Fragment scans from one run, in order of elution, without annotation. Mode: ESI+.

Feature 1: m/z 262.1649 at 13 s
strong (>30%): 218.9834 182.9624 200.9727 190.9884 154.9670 138.9728
medium (5-30%): 162.9940 108.9621 172.9781 126.9723 144.9829 183.9633 219.9837 201.9736 191.9901 116.9875 134.9999
weak (<5%): 139.9725 84.9595 163.9948 155.9687 82.9830 181.0043

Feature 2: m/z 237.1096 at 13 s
strong (>30%): 84.9598
medium (5-30%): 216.9498 198.9399 124.9385 234.9603 142.9508 170.9465 160.9604 102.9687 178.9705 206.9657 154.9498 84.0793 144.9849 188.9536 114.9534 162.9935
weak (<5%): 190.9887 218.9848 200.9737 199.9421 159.0441 156.9633 108.9636 178.9315 137.0924 158.9262 193.9984

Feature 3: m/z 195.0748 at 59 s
strong (>30%): 120.0445 121.0286 92.0499 135.0432
medium (5-30%): 91.0531 137.0606 107.0487 122.0364 150.0887 168.1002 70.0683
weak (<5%): 122.0678 96.0438 118.0622

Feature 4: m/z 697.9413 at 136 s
strong (>30%): 418.2666 139.0750 199.1082 259.0917 217.1174 234.1457 434.2597 419.2688 216.1245
medium (5-30%): 475.2033 291.1548 204.0867 185.1304 138.0564 240.0642 181.1015 550.2739 147.1144 88.0781 186.0761 219.1349 185.0907 476.2059 542.1005 330.1612 140.0694 306.1630 530.2045 157.1352 167.0812 284.1571 173.1279 435.2829 200.0566 603.2557 196.0958

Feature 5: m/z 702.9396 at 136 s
strong (>30%): 434.2619 139.0749 199.1082
medium (5-30%): 234.1442 217.1201 259.0946 306.1548 216.1240 475.2018 435.2709 644.0104 291.1521 200.0534 173.1216 418.2720 213.1262 126.0540 140.0725 201.1237 138.0535 180.0986 129.1011 200.1098 542.0971 502.7093 198.1103 177.0892 240.0638 181.0970 231.1353 112.0180 503.2245 476.2079 260.0961
weak (<5%): 186.0727 701.3685

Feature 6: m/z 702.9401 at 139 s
strong (>30%): 434.2613 199.1082 139.0761
medium (5-30%): 435.2639 234.1457 217.1175 216.1245 259.0936 475.2035 240.0617 181.0975 173.1282 291.1572 198.1121 200.1108 476.2069 140.0744 180.1031 542.1058 186.0744 502.7083 306.1582
weak (<5%): 245.1548 503.2126 498.1451 157.0882 235.1467 530.2156 260.0972 129.1009 204.0869 88.0760 138.0551 187.1098 126.0566 231.1364

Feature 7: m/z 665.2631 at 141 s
strong (>30%): 622.0270 306.1538
medium (5-30%): 623.0291 138.0536 252.0228 186.0754 126.0545 233.1479 162.0560 262.1658 165.0747 292.1400 144.0666 208.0615 345.1787 540.0095 132.1015 173.1287 198.1132 219.1313 129.0521 213.0907 662.2825
weak (<5%): 419.2383 297.1464

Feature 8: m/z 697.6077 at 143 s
strong (>30%): 418.2662 199.1081 139.0755
medium (5-30%): 234.1451 217.1193 475.2034 419.2684 216.1258 259.0927 240.0632 291.1554 412.0699 181.0974 230.0419 208.0606 492.0263 140.0768 157.1343 198.1129 200.0547 162.0542 502.7102 542.1017 185.1272
weak (<5%): 204.0855 129.1008 180.1025 264.0181 88.0764 420.2706 138.0548 147.1132 126.0532 282.0282 530.2140 200.1103

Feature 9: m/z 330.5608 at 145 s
strong (>30%): 162.0547
medium (5-30%): 246.0068 264.0180 282.0284 202.0170 163.0572 238.0383 220.0278 190.0498 268.1894 144.0438
weak (<5%): 256.0499 208.0598 174.0221 210.0428 192.0332 224.0230 254.0334 206.0142 236.0212

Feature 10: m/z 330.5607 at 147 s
strong (>30%): 162.0548
medium (5-30%): 264.0179 246.0080 282.0286 202.0171 163.0576 220.0283 238.0400 144.0444 190.0493
weak (<5%): 192.0329 256.0492 208.0590 206.0107 254.0345 174.0242 200.0005 134.0589 236.0216 224.0224 184.0062 229.1552 218.0116

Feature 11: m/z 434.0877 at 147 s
strong (>30%): 230.0423 162.0545
medium (5-30%): 208.0602 190.0499 282.0293 264.0182 246.0075 163.0577 231.0453

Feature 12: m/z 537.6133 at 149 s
strong (>30%): 162.0546 453.0601 208.0602
medium (5-30%): 282.0297 190.0503 264.0176 246.0086 454.0657 471.0684 173.0930 163.0593 330.2033 129.1002 187.1103 213.1224
weak (<5%): 283.0365 332.0905 209.0663 329.1551 265.0257 258.1432 120.0806 189.0901 191.0514 331.2062 110.0730 319.1216 132.1034 233.1650 314.0897 70.0650 157.0948 147.1111 86.0968 177.0553 215.1364

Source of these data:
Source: Mus musculus
Mass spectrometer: maXis
Preparation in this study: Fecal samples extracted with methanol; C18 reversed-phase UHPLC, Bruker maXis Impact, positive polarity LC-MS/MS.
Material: feces
Extract: methanol
Method: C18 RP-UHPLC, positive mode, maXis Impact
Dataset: SEED Mouse Fecal
Keywords: mouse, fecal, SEED
MassIVE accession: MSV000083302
